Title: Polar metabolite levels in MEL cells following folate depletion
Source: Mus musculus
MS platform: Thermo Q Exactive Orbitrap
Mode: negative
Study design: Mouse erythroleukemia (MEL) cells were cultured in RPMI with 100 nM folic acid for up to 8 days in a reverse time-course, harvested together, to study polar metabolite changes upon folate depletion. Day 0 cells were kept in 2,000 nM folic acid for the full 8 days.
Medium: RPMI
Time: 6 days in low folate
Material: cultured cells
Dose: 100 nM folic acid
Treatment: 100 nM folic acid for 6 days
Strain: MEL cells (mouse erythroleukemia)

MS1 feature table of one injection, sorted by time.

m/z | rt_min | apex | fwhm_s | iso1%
330.920 | 8.63 | 4.2e5 | 14 | -
288.032 | 8.63 | 2.3e5 | 14 | -
348.088 | 8.63 | 1.9e5 | 11 | -
152.884 | 8.63 | 1.8e5 | 14 | -
323.080 | 8.63 | 1.8e5 | 11 | -
176.029 | 8.63 | 1.7e5 | 18 | -
210.843 | 8.63 | 1.3e5 | 9 | -
113.992 | 8.63 | 8.5e4 | 9 | -
270.799 | 8.63 | 8.0e4 | 9 | -
263.089 | 8.67 | 3.4e5 | 11 | -
170.834 | 8.67 | 3.3e5 | 20 | -
198.955 | 8.67 | 3.1e5 | 18 | -
320.093 | 8.67 | 2.8e5 | 14 | -
128.892 | 8.67 | 2.5e5 | 11 | -
372.972 | 8.67 | 2.3e5 | 14 | -
293.998 | 8.67 | 2.1e5 | 11 | -
150.887 | 8.67 | 1.9e5 | 11 | -
226.881 | 8.67 | 1.6e5 | 9 | -
132.955 | 8.67 | 1.5e5 | 14 | -
128.901 | 8.67 | 1.5e5 | 11 | -
130.890 | 8.70 | 3.3e5 | 11 | -
252.942 | 8.70 | 3.2e5 | 16 | -
321.004 | 8.70 | 2.1e5 | 9 | -
98.974 | 8.70 | 2.1e5 | 27 | -
229.013 | 8.70 | 2.0e5 | 16 | -
390.983 | 8.70 | 1.7e5 | 11 | -
318.011 | 8.70 | 1.4e5 | 9 | -
217.017 | 8.70 | 1.3e5 | 9 | -
232.925 | 8.70 | 1.3e5 | 11 | -
331.920 | 8.70 | 1.2e5 | 11 | -
158.994 | 8.70 | 7.8e4 | 9 | -
216.994 | 8.74 | 4.4e5 | 20 | -
286.913 | 8.74 | 4.0e5 | 11 | -
283.031 | 8.74 | 3.7e5 | 14 | -
96.922 | 8.74 | 2.6e5 | 20 | -
182.988 | 8.74 | 2.6e5 | 20 | -
210.034 | 8.74 | 2.4e5 | 27 | -
209.935 | 8.74 | 2.1e5 | 11 | -
142.051 | 8.74 | 1.9e5 | 25 | -
144.067 | 8.74 | 1.5e5 | 18 | -
248.055 | 8.74 | 1.4e5 | 16 | -
138.020 | 8.74 | 1.3e5 | 16 | -
152.036 | 8.74 | 1.1e5 | 23 | -
229.003 | 8.78 | 3.9e5 | 25 | -
152.996 | 8.78 | 3.9e5 | 23 | -
168.837 | 8.78 | 2.9e5 | 18 | -
164.012 | 8.78 | 2.4e5 | 14 | -
207.015 | 8.78 | 2.3e5 | 20 | -
196.986 | 8.78 | 2.2e5 | 16 | -
172.831 | 8.78 | 1.9e5 | 18 | -
120.013 | 8.78 | 1.9e5 | 14 | -
130.999 | 8.78 | 1.6e5 | 16 | -
154.015 | 8.78 | 1.4e5 | 27 | -
99.970 | 8.78 | 1.4e5 | 25 | -
242.008 | 8.82 | 5.0e5 | 20 | -
439.150 | 8.82 | 4.9e5 | 14 | -
108.902 | 8.82 | 3.5e5 | 23 | -
70.946 | 8.82 | 3.4e5 | 14 | -
162.843 | 8.82 | 3.3e5 | 14 | -
130.958 | 8.82 | 3.2e5 | 23 | -
127.999 | 8.82 | 3.1e5 | 98 | -
227.110 | 8.82 | 3.1e5 | 27 | -
74.940 | 8.82 | 2.8e5 | 14 | -
118.015 | 8.82 | 2.4e5 | 18 | -
126.904 | 8.82 | 2.4e5 | 25 | -
347.076 | 8.82 | 2.4e5 | 11 | -
226.907 | 8.82 | 2.3e5 | 21 | -
164.840 | 8.82 | 2.2e5 | 9 | -
134.046 | 8.82 | 1.9e5 | 14 | -
408.061 | 8.82 | 1.6e5 | 14 | -
96.938 | 8.82 | 8.6e4 | 18 | -
223.997 | 8.86 | 4.9e5 | 18 | -
247.005 | 8.86 | 4.5e5 | 23 | -
97.973 | 8.86 | 3.8e5 | 23 | -
168.025 | 8.86 | 3.5e5 | 9 | -
103.004 | 8.86 | 3.5e5 | 43 | -
162.840 | 8.86 | 3.1e5 | 16 | -
103.999 | 8.86 | 3.0e5 | 18 | -
188.021 | 8.86 | 2.8e5 | 23 | -
124.988 | 8.86 | 2.8e5 | 25 | -
208.002 | 8.86 | 2.5e5 | 14 | -
112.012 | 8.86 | 2.4e5 | 30 | -
212.003 | 8.86 | 2.3e5 | 18 | -
129.056 | 8.86 | 2.0e5 | 36 | -
172.026 | 8.86 | 1.8e5 | 20 | -
152.989 | 8.86 | 1.7e5 | 18 | -
74.025 | 8.86 | 1.7e5 | 16 | -
329.154 | 8.86 | 1.5e5 | 23 | -
122.025 | 8.86 | 1.5e5 | 36 | -
183.007 | 8.86 | 1.4e5 | 18 | -
208.047 | 8.86 | 1.3e5 | 18 | -
100.971 | 8.86 | 1.3e5 | 9 | -
162.041 | 8.86 | 1.3e5 | 9 | -
156.025 | 8.86 | 1.3e5 | 9 | -
132.031 | 8.86 | 1.0e5 | 11 | -
352.029 | 8.89 | 4.3e5 | 11 | -
75.009 | 8.89 | 4.1e5 | 34 | -
160.842 | 8.89 | 3.3e5 | 14 | -
116.036 | 8.89 | 2.9e5 | 41 | -
175.014 | 8.89 | 2.7e5 | 32 | -
